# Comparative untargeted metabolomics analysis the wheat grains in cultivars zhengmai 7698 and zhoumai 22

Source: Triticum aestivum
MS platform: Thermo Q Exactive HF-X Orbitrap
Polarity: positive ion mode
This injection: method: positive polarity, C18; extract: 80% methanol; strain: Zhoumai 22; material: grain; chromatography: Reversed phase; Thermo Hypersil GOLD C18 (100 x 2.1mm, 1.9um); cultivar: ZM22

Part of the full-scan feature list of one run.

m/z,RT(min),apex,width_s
305.2319,9.95,9.7e6,4
282.2058,9.95,9.5e6,10
305.6820,9.95,8.6e6,4
498.9010,9.95,7.1e6,3
287.1957,9.95,5.1e6,2
129.1104,9.95,4.7e6,2
157.1416,9.95,4.0e6,4
282.3331,9.96,1.5e7,3
761.5885,9.96,1.0e7,29
597.2384,9.96,8.0e6,6
995.5908,9.96,7.4e6,2
321.2384,9.96,7.1e6,8
501.3763,9.96,6.8e6,8
221.6403,9.96,1.3e7,8
283.5489,9.96,8.8e6,2
440.2370,9.97,3.9e6,2
331.2610,9.98,1.3e7,5
457.3499,9.98,6.2e6,26
305.1687,9.98,5.6e6,5
378.2974,9.98,5.5e6,4
634.1507,9.98,4.9e6,7
502.2901,9.98,9.0e6,6
304.3336,9.98,7.7e6,8
793.4969,9.98,5.3e6,9
353.2789,9.98,5.0e6,2
304.3572,9.99,2.7e7,5
128.1071,9.99,1.9e7,3
881.7378,9.99,1.1e7,3
282.2240,9.99,9.2e6,3
668.4540,9.99,6.6e6,3
831.4723,9.99,5.5e6,4
524.2725,10.00,5.7e6,6
853.7275,10.00,4.5e6,8
282.2297,10.01,1.1e7,2
363.2871,10.01,8.9e6,8
584.4893,10.01,7.2e6,4
413.3238,10.01,4.7e6,34
770.5018,10.01,4.1e6,9
606.4830,10.02,1.8e7,6
281.2477,10.02,7.9e6,6
281.2670,10.02,5.0e6,10
521.3440,10.02,4.6e6,8
1225.8608,10.02,3.9e6,4
337.2051,10.03,2.2e7,6
305.2477,10.03,1.1e7,3
349.2718,10.03,5.8e6,4
689.4037,10.03,5.4e6,7
648.5619,10.03,4.9e6,14
369.2977,10.03,4.9e6,15
487.3599,10.03,4.6e6,92
282.3732,10.03,4.2e6,5
583.4575,10.03,3.9e6,4
621.4165,10.03,2.6e7,5
929.6556,10.03,2.1e7,6
693.3248,10.03,1.6e7,5
591.4960,10.03,1.5e7,10
738.5042,10.03,9.1e6,11
304.3447,10.03,4.9e6,3
835.6426,10.03,4.8e6,17
377.3026,10.03,4.2e6,6
605.4527,10.04,2.2e7,5
866.6688,10.04,8.9e6,16
923.6386,10.04,7.1e6,6
1106.7738,10.04,5.9e6,7
391.3185,10.04,5.7e6,5
365.2003,10.04,5.2e6,6
763.4074,10.04,5.1e6,7
245.2267,10.04,5.0e6,5
1299.8662,10.04,4.8e6,5
1231.8780,10.04,4.7e6,5
487.2975,10.04,4.5e6,5
263.2371,10.05,1.4e7,7
337.1671,10.05,9.3e6,6
367.2697,10.05,9.1e6,6
660.5537,10.05,8.9e6,4
341.1853,10.05,7.3e6,8
997.6439,10.05,7.2e6,6
335.1669,10.05,4.3e6,6
389.3024,10.05,4.3e6,6
355.2140,10.05,3.9e6,6
357.3000,10.06,2.7e7,4
679.4754,10.06,1.7e7,6
681.5052,10.06,1.6e7,4
675.4870,10.06,1.5e7,4
647.5585,10.06,8.7e6,15
703.4759,10.06,6.5e6,6
791.4811,10.06,6.3e6,18
704.4480,10.06,5.2e6,5
387.1818,10.07,1.7e7,9
304.2443,10.07,1.6e7,3
687.4801,10.07,8.6e6,5
435.3232,10.07,7.6e6,6
485.3606,10.07,6.9e6,5
325.2406,10.07,5.7e6,2
374.3263,10.07,5.5e6,4
760.4864,10.07,4.6e6,15
650.4389,10.07,4.0e6,6
509.2792,10.08,2.3e7,6
409.2714,10.08,1.6e7,5
429.2976,10.08,9.3e6,5
